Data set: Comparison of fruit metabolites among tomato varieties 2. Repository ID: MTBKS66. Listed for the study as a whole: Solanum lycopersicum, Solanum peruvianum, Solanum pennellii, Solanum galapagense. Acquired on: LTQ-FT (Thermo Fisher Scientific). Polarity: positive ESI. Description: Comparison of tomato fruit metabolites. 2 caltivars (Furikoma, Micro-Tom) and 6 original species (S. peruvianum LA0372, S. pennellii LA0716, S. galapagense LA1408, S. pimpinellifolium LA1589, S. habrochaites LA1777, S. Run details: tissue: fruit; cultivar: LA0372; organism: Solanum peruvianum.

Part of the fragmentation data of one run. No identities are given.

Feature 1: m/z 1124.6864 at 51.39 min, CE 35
strong (>30%): 1066.6122
medium (5-30%): 995.6603 1065.7490 1067.5425 1106.5275
weak (<5%): 864.4705 1038.5562 1096.5591

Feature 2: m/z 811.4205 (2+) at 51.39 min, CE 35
strong (>30%): 680.2481 736.9193
medium (5-30%): 666.3408 681.0101 722.9612 737.9449 788.3670 789.0438 793.7029 1066.4832 1164.4817 1165.5378 1222.5212
weak (<5%): 1166.3821

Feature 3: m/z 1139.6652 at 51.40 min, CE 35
strong (>30%): 1081.5546 1121.5557
weak (<5%): 1010.5221 1053.5225 1082.5762 1111.5312

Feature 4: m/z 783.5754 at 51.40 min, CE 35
strong (>30%): 502.4568 503.4065 553.8723
medium (5-30%): 491.3515 499.3718 520.2535 521.2976 598.1956 600.6146 611.2402 673.3608 737.2065 760.0045 763.7339

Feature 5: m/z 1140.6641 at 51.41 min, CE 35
strong (>30%): 1081.5804 1082.5668 1122.5499
medium (5-30%): 1121.5818
weak (<5%): 1011.5922 1054.5452 1083.4550 1112.6215

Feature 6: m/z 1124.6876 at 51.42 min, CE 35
strong (>30%): 1065.7417 1066.6608
medium (5-30%): 995.5857 1105.8179 1106.6191
weak (<5%): 994.6731 1038.5802 1067.7590 1096.6338

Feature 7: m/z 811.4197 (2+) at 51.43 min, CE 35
strong (>30%): 680.2451 736.7833 737.4762
medium (5-30%): 666.5633 681.0405 722.7786 728.1807 788.5172 793.5464 1066.5791 1164.4774 1165.4926 1166.4797 1222.4805

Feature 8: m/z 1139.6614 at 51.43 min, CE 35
strong (>30%): 1081.5811 1121.5262
weak (<5%): 1010.5474 1053.6233 1082.6152 1111.4968

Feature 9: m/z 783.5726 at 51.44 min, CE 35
strong (>30%): 463.0825 502.3602 503.5881 520.4398 521.3630 529.2247 559.4946 595.0589 642.3237 643.3759 659.2306 709.3253 763.2914
medium (5-30%): 619.1775

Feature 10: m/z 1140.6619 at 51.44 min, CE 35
strong (>30%): 1081.5906 1082.5830 1122.5652
medium (5-30%): 1121.5645
weak (<5%): 1010.5873 1011.5454 1054.5427 1083.5601 1112.5101

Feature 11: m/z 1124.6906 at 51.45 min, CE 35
strong (>30%): 1066.6356
medium (5-30%): 995.5803 1065.8462 1106.6047
weak (<5%): 864.5188 1038.5601 1067.5635 1096.6044 1105.6552

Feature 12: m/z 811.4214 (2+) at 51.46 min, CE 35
strong (>30%): 680.2110 736.9270
medium (5-30%): 666.1096 681.0154 722.9868 788.4902 793.6172 1066.4656 1164.5410 1165.5480 1166.5603 1222.5259
weak (<5%): 667.0512 1065.5127

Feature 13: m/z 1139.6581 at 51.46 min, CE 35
strong (>30%): 1081.5393 1121.5474
weak (<5%): 1010.5317 1053.5613 1082.5962 1111.7445

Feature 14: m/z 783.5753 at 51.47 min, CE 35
strong (>30%): 503.4154 521.4379 553.5729
medium (5-30%): 420.4852 491.1675 499.6998 502.3105 642.3967 652.9510 657.1070 696.4848 725.3818 727.5790 736.9952

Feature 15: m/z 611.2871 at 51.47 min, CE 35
strong (>30%): 397.2087 398.2166 399.2461 449.2164 450.2587 579.2924
medium (5-30%): 195.1578 196.1033 366.2312 367.2501 437.1987 438.2335 448.2133 594.3033

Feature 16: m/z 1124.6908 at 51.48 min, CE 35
strong (>30%): 1066.5906
medium (5-30%): 995.5537 1065.7759 1106.6521
weak (<5%): 864.5488 1038.5009 1067.5701 1096.6250 1105.9789

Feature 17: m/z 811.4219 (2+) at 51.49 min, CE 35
strong (>30%): 680.2286 736.9653
medium (5-30%): 666.2709 680.9766 722.7755 737.8898 788.5245 794.0302 1066.5378 1164.6270 1165.5049 1166.4119 1222.4850
weak (<5%): 727.8630

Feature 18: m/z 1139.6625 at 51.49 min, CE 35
strong (>30%): 1081.5826 1121.5398
weak (<5%): 1010.4905 1053.5051 1082.4998 1111.5168

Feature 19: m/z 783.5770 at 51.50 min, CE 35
strong (>30%): 388.2340 502.1558 503.3486 554.2618 642.3936 686.0078
medium (5-30%): 305.0428 482.7556 499.3412 521.4890 553.2433 615.5319 630.4514 726.3406

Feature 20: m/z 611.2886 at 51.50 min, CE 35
strong (>30%): 397.2321 398.2173 399.2549 449.2317 450.2399 579.2599
medium (5-30%): 195.0981 196.2242 367.2126 369.2488 370.3176 437.2861 438.3078 448.1682

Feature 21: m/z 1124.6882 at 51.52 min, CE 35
strong (>30%): 1066.6204
medium (5-30%): 995.6057 1065.7474 1106.5205
weak (<5%): 1038.6216 1067.5858 1096.5481

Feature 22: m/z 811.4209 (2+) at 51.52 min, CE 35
strong (>30%): 680.1970 736.7269 737.4105
medium (5-30%): 665.9490 666.5547 680.8972 722.8168 728.0667 788.4709 794.0900 1164.4491 1165.5309 1166.5073 1222.5669

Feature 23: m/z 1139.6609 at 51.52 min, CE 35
strong (>30%): 1081.5610 1121.5861
weak (<5%): 1010.4775 1053.5953 1082.6270 1111.6102

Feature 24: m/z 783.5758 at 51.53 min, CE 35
strong (>30%): 453.6537 503.4045 520.8701 548.0068 553.9649 600.4478 765.6292
medium (5-30%): 452.3477 519.5853 521.5303 598.4760 681.5700 685.3972 763.0992

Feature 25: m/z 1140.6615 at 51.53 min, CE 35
strong (>30%): 1082.5525 1122.5518
medium (5-30%): 1081.5012 1121.6411
weak (<5%): 1011.6526 1054.6046 1112.6437

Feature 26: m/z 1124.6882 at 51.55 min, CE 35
strong (>30%): 1066.6099
medium (5-30%): 995.5430 1065.8323 1106.5823
weak (<5%): 864.5011 899.4436 1038.5215 1067.5753 1096.7412

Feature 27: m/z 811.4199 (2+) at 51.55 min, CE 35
strong (>30%): 680.3839 736.8964
medium (5-30%): 666.2530 722.9682 728.1038 737.8995 788.5707 793.9519 1066.4570 1164.5179 1165.5566 1222.5374
weak (<5%): 666.9879 1166.5896

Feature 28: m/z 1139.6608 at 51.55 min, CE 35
strong (>30%): 1081.5349 1121.5554
weak (<5%): 1010.5857 1053.4907 1082.5291 1111.5664

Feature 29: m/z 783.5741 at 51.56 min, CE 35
strong (>30%): 553.6104
medium (5-30%): 502.5820 503.4756 520.2839 521.4918 625.6110 671.4391 725.9563 739.3414
weak (<5%): 729.4153 734.2219 740.9573 760.0067 763.2841

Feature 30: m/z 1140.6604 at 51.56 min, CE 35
strong (>30%): 1081.5847 1082.5829 1121.6025 1122.5693
weak (<5%): 1010.5336 1011.6636 1053.5931 1054.6829 1111.7048 1112.5961
